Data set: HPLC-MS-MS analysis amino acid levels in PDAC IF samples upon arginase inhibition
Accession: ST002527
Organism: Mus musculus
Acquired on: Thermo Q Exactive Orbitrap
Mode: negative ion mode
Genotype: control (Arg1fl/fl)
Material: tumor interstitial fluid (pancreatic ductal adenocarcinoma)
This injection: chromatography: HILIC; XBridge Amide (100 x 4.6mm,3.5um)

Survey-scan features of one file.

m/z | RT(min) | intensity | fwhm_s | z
159.0106 | 8.79 | 5.9e4 | 10 | -
267.0720 | 8.79 | 5.6e4 | 13 | -
337.0692 | 8.79 | 5.0e4 | 6 | -
113.0550 | 8.79 | 5.0e4 | 36 | -
157.0869 | 8.79 | 4.6e4 | 91 | -
217.0830 | 8.79 | 4.1e4 | 9 | -
133.0563 | 8.81 | 4.1e5 | 12 | -
116.0465 | 8.81 | 2.4e5 | 13 | -
275.0214 | 8.81 | 2.2e5 | 10 | -
402.1647 | 8.81 | 2.1e5 | 9 | -
133.0224 | 8.81 | 2.0e5 | 21 | -
89.0337 | 8.81 | 1.2e5 | 10 | -
75.0219 | 8.81 | 7.9e4 | 14 | -
308.9920 | 8.81 | 7.9e4 | 9 | -
187.0248 | 8.81 | 7.0e4 | 13 | -
293.0991 | 8.81 | 6.8e4 | 9 | -
129.0323 | 8.81 | 4.7e4 | 10 | -
204.0043 | 8.81 | 4.5e4 | 13 | -
100.0403 | 8.81 | 4.0e4 | 59 | -
419.3287 | 8.81 | 4.0e4 | 69 | -
193.0353 | 8.84 | 5.3e5 | 11 | -
75.0282 | 8.84 | 3.9e5 | 13 | 1
133.7314 | 8.84 | 2.2e5 | 7 | -
132.3026 | 8.84 | 2.2e5 | 9 | -
132.6947 | 8.84 | 1.8e5 | 9 | -
156.0278 | 8.84 | 1.6e5 | 11 | -
389.1334 | 8.84 | 1.2e5 | 9 | -
133.3337 | 8.84 | 1.1e5 | 10 | -
89.4171 | 8.84 | 1.1e5 | 4 | -
88.8500 | 8.84 | 1.0e5 | 7 | -
88.6347 | 8.84 | 9.5e4 | 7 | -
314.0969 | 8.84 | 9.3e4 | 6 | -
301.0651 | 8.84 | 9.0e4 | 9 | -
330.0709 | 8.84 | 8.0e4 | 6 | -
471.1518 | 8.84 | 7.9e4 | 6 | -
125.9002 | 8.84 | 7.2e4 | 20 | -
274.0249 | 8.84 | 7.2e4 | 11 | -
74.0422 | 8.84 | 6.8e4 | 17 | -
317.0392 | 8.84 | 6.5e4 | 7 | -
76.0291 | 8.84 | 6.0e4 | 17 | -
74.0280 | 8.84 | 5.7e4 | 9 | -
186.1135 | 8.84 | 2.8e4 | 7 | -
175.0360 | 8.86 | 6.5e5 | 9 | -
281.2484 | 8.86 | 2.3e5 | 120 | -
209.0302 | 8.86 | 2.0e5 | 19 | -
89.0153 | 8.86 | 1.3e5 | 13 | -
74.0270 | 8.86 | 1.2e5 | 10 | -
172.0018 | 8.86 | 1.1e5 | 12 | -
189.0404 | 8.86 | 9.7e4 | 14 | -
74.0267 | 8.86 | 9.3e4 | 6 | -
74.0079 | 8.86 | 6.9e4 | 10 | -
76.0253 | 8.86 | 6.0e4 | 14 | -
89.2013 | 8.86 | 6.0e4 | 10 | -
287.0496 | 8.86 | 5.2e4 | 6 | -
118.9988 | 8.86 | 4.1e4 | 13 | -
74.0318 | 8.86 | 3.9e4 | 7 | -
61.0198 | 8.86 | 3.5e4 | 17 | -
231.0317 | 8.86 | 3.5e4 | 13 | -
104.0351 | 8.88 | 6.0e5 | 4 | -
236.9877 | 8.88 | 3.2e5 | 13 | -
227.0649 | 8.88 | 2.5e5 | 10 | -
134.8946 | 8.88 | 2.3e5 | 12 | -
146.0587 | 8.88 | 1.9e5 | 14 | -
243.0388 | 8.88 | 1.9e5 | 13 | -
279.0349 | 8.88 | 1.1e5 | 13 | -
291.1309 | 8.88 | 1.1e5 | 7 | -
258.0382 | 8.88 | 1.1e5 | 10 | -
139.0447 | 8.88 | 8.5e4 | 10 | -
235.9913 | 8.88 | 7.7e4 | 13 | -
136.0434 | 8.88 | 7.7e4 | 10 | -
181.0386 | 8.88 | 6.0e4 | 10 | -
78.9582 | 8.88 | 5.1e4 | 13 | -
280.2362 | 8.88 | 5.0e4 | 107 | -
213.0168 | 8.88 | 5.0e4 | 11 | -
230.0070 | 8.88 | 4.8e4 | 9 | -
329.0869 | 8.88 | 4.4e4 | 9 | -
84.0459 | 8.88 | 4.4e4 | 17 | -
303.0232 | 8.88 | 3.9e4 | 6 | -
215.0461 | 8.88 | 3.5e4 | 7 | -
85.9999 | 8.88 | 3.2e4 | 10 | -
109.0407 | 8.91 | 4.9e5 | 13 | -
136.0372 | 8.91 | 3.1e5 | 10 | -
125.0356 | 8.91 | 3.0e5 | 16 | -
143.0717 | 8.91 | 1.1e5 | 103 | -
135.0312 | 8.91 | 1.0e5 | 13 | -
429.1048 | 8.91 | 8.0e4 | 7 | -
300.0811 | 8.91 | 7.0e4 | 6 | -
296.0514 | 8.91 | 6.7e4 | 7 | -
88.6346 | 8.91 | 4.9e4 | 22 | -
385.0422 | 8.91 | 4.9e4 | 6 | -
218.9944 | 8.91 | 4.2e4 | 6 | -
313.1130 | 8.91 | 3.9e4 | 7 | -
227.0049 | 8.91 | 3.4e4 | 23 | -
202.9875 | 8.91 | 3.2e4 | 22 | -
253.0931 | 8.91 | 3.1e4 | 6 | -
89.0013 | 8.93 | 2.2e5 | 6 | -
133.0267 | 8.93 | 1.2e5 | 10 | -
110.9852 | 8.93 | 8.8e4 | 19 | -
312.0255 | 8.93 | 6.7e4 | 7 | -
246.0425 | 8.93 | 6.3e4 | 6 | -
250.0496 | 8.93 | 5.9e4 | 6 | -
316.0549 | 8.93 | 4.6e4 | 6 | -
127.8973 | 8.93 | 4.5e4 | 16 | -
99.0450 | 8.93 | 3.5e4 | 27 | -
114.9996 | 8.93 | 2.4e4 | 9 | -
89.0218 | 8.96 | 5.3e5 | 34 | -
238.8916 | 8.96 | 4.1e5 | 11 | -
325.1744 | 8.96 | 2.4e5 | 10 | -
394.1615 | 8.96 | 2.3e5 | 7 | -
132.0490 | 8.96 | 1.5e5 | 6 | -
312.1427 | 8.96 | 1.0e5 | 7 | -
88.9885 | 8.96 | 9.6e4 | 11 | -
133.0667 | 8.96 | 5.7e4 | 13 | -
130.0229 | 8.96 | 4.9e4 | 13 | -
119.0304 | 8.96 | 4.9e4 | 9 | -
140.0120 | 8.96 | 4.7e4 | 7 | -
317.1535 | 8.96 | 4.6e4 | 7 | -
347.1567 | 8.96 | 4.2e4 | 6 | -
125.0435 | 8.96 | 3.2e4 | 25 | -
247.0931 | 8.96 | 2.9e4 | 9 | -
175.0248 | 8.98 | 5.5e5 | 7 | 1
381.2001 | 8.98 | 8.2e4 | 7 | -
363.1302 | 8.98 | 6.9e4 | 9 | -
125.9002 | 8.98 | 5.6e4 | 13 | -
237.0634 | 8.98 | 4.5e4 | 9 | -
176.0565 | 8.98 | 4.0e4 | 10 | -
186.0382 | 9.00 | 8.0e4 | 17 | -
351.1194 | 9.00 | 7.8e4 | 10 | -
296.0381 | 9.00 | 5.8e4 | 10 | -
190.0456 | 9.00 | 5.8e4 | 17 | -
213.0492 | 9.00 | 4.5e4 | 14 | -
138.9875 | 9.00 | 3.3e4 | 19 | -
138.0196 | 9.00 | 2.9e4 | 20 | -
215.0818 | 9.03 | 6.3e5 | 10 | -
217.0787 | 9.03 | 1.9e5 | 12 | -
354.2013 | 9.03 | 1.8e5 | 10 | -
203.0673 | 9.03 | 1.6e5 | 10 | -
137.0965 | 9.03 | 1.5e5 | 13 | -
311.1588 | 9.03 | 1.1e5 | 9 | -
358.2146 | 9.03 | 8.8e4 | 9 | -
349.1032 | 9.03 | 7.0e4 | 7 | -
210.0651 | 9.03 | 6.2e4 | 10 | -
242.1008 | 9.03 | 5.8e4 | 9 | -
89.4171 | 9.03 | 4.7e4 | 23 | -
123.0201 | 9.03 | 3.7e4 | 20 | -
136.0572 | 9.03 | 3.3e4 | 9 | -
123.0567 | 9.03 | 2.4e4 | 7 | -
113.0356 | 9.05 | 4.9e5 | 13 | -
180.1023 | 9.05 | 4.0e5 | 13 | -
114.0197 | 9.05 | 2.7e5 | 19 | -
334.1746 | 9.05 | 1.7e5 | 9 | -
99.0086 | 9.05 | 1.2e5 | 17 | -
89.2007 | 9.05 | 1.2e5 | 10 | -
253.0376 | 9.05 | 1.1e5 | 12 | -
288.1548 | 9.05 | 1.1e5 | 9 | -
78.9593 | 9.05 | 9.7e4 | 13 | -
94.9806 | 9.05 | 8.2e4 | 26 | -
95.0250 | 9.05 | 7.9e4 | 23 | -
163.0794 | 9.05 | 6.8e4 | 10 | -
175.0735 | 9.05 | 6.3e4 | 15 | -
228.9933 | 9.05 | 5.8e4 | 19 | -
132.0432 | 9.05 | 5.4e4 | 10 | -
218.0063 | 9.05 | 4.7e4 | 32 | -
94.9906 | 9.05 | 3.3e4 | 43 | -
83.0142 | 9.05 | 3.2e4 | 23 | -
475.1316 | 9.05 | 3.0e4 | 7 | -
104.0065 | 9.05 | 2.7e4 | 7 | -
135.0960 | 9.08 | 5.4e5 | 13 | -
229.0118 | 9.08 | 3.4e5 | 16 | -
343.1860 | 9.08 | 3.1e5 | 9 | -
261.1080 | 9.08 | 2.7e5 | 13 | -
105.0386 | 9.08 | 2.6e5 | 12 | -
107.0390 | 9.08 | 2.6e5 | 12 | -
397.1741 | 9.08 | 1.9e5 | 12 | -
115.0400 | 9.08 | 1.9e5 | 33 | -
284.1478 | 9.08 | 9.5e4 | 9 | -
322.1038 | 9.08 | 9.1e4 | 10 | -
326.1109 | 9.08 | 8.9e4 | 10 | -
126.9050 | 9.08 | 7.3e4 | 12 | -
138.1037 | 9.08 | 7.1e4 | 12 | -
104.0388 | 9.08 | 6.8e4 | 7 | -
318.1430 | 9.08 | 6.8e4 | 7 | -
179.3569 | 9.08 | 6.6e4 | 10 | -
327.1544 | 9.08 | 6.1e4 | 10 | -
269.1367 | 9.08 | 5.9e4 | 6 | -
165.0762 | 9.08 | 5.6e4 | 17 | -
127.0150 | 9.08 | 5.6e4 | 65 | -
175.0012 | 9.08 | 5.6e4 | 7 | -
106.0395 | 9.08 | 5.3e4 | 12 | -
104.0639 | 9.08 | 3.8e4 | 9 | -
487.1782 | 9.08 | 3.7e4 | 9 | -
387.0595 | 9.08 | 3.6e4 | 6 | -
116.0516 | 9.08 | 2.9e4 | 15 | -
446.1521 | 9.10 | 3.1e5 | 6 | 1
323.0288 | 9.10 | 3.0e5 | 15 | -
450.1590 | 9.10 | 2.6e5 | 6 | -
168.0779 | 9.10 | 2.5e5 | 9 | -
162.0763 | 9.10 | 2.5e5 | 10 | -
131.0906 | 9.10 | 2.5e5 | 43 | -
431.1411 | 9.10 | 2.3e5 | 7 | -
